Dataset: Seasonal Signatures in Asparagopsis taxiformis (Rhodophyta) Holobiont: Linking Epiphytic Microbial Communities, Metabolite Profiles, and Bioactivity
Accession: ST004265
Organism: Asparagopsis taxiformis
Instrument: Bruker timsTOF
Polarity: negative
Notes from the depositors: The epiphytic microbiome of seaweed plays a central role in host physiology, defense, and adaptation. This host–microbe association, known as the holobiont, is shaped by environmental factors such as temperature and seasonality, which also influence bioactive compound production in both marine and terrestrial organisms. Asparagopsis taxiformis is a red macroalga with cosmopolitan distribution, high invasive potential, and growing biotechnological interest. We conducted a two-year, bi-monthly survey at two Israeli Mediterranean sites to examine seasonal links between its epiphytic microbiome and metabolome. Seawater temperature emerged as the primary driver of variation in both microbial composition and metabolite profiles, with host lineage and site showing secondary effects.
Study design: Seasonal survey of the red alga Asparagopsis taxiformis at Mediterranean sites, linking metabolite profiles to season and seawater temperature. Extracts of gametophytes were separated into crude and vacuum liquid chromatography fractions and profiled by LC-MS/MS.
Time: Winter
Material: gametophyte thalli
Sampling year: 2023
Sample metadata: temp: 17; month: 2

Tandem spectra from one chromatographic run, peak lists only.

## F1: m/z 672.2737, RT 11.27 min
>25%	282.281
<25%	283.283, 116.929, 611.326, 118.925, 534.352

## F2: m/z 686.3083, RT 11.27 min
>25%	641.573, 642.568, 312.293
<25%	126.905, 313.119, 353.349

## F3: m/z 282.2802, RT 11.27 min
>25%	282.278

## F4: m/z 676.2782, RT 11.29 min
>25%	126.906, 617.481, 126.899, 283.285, 615.312

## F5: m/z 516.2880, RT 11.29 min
>25%	416.251

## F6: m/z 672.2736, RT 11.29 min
>25%	282.280
<25%	283.282, 116.929, 611.324

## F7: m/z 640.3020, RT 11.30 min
>25%	162.099, 161.101

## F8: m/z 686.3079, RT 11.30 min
>25%	641.573, 642.571
<25%	312.289, 134.895

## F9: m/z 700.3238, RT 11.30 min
>25%	641.573, 312.292, 642.576
<25%	476.277, 313.290, 496.283, 264.994, 540.270, 284.996, 477.282, 517.289, 641.458, 427.282, 456.274, 516.287, 426.268, 497.284, 305.004, 314.291, 580.288, 457.275

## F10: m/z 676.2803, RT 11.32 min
>25%	284.285

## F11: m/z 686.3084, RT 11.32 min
>25%	641.573
<25%	312.285, 312.294, 134.897, 176.026, 642.564, 391.018

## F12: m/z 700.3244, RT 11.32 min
>25%	641.573, 312.291, 642.578
<25%	313.294, 476.276, 264.991, 516.289, 496.282, 456.266, 305.009, 497.283, 265.007, 312.687, 517.295, 414.791, 637.544

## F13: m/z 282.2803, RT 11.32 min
>25%	282.284

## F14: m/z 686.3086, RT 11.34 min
>25%	641.572
<25%	642.570, 312.290, 329.287, 496.280, 313.297, 418.132, 134.895

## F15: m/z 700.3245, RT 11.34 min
>25%	641.573, 312.292, 642.574
<25%	476.276, 313.295, 516.288, 496.281, 456.269, 540.276, 517.293, 477.277, 457.271, 312.241, 642.750

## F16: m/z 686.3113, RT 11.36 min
>25%	641.573, 134.895, 642.583
<25%	516.290, 312.289, 313.293, 642.616

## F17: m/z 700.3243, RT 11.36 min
>25%	641.573, 312.291
<25%	642.577, 313.296, 496.287, 476.271, 264.992, 516.286, 396.278, 477.277, 314.302, 216.831, 312.250

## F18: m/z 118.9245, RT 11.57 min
>25%	118.925, 100.927, 101.925

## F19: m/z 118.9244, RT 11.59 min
>25%	118.924, 100.925, 101.924

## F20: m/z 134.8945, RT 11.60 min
>25%	134.894
<25%	100.927, 116.920

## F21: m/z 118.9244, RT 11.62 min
>25%	118.925, 100.927
<25%	101.925

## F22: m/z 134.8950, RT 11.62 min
>25%	134.895
<25%	118.899

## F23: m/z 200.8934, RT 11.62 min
>25%	100.968, 200.892

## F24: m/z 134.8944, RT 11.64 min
>25%	134.895

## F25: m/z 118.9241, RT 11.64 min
>25%	118.925, 100.926
<25%	101.921

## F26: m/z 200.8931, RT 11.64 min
>25%	200.892, 100.968

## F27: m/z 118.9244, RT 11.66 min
>25%	118.924, 100.927

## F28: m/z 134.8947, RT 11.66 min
>25%	134.894
<25%	134.909

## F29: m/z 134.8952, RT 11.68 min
>25%	134.894

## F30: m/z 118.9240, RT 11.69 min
>25%	118.924, 100.926
<25%	101.924
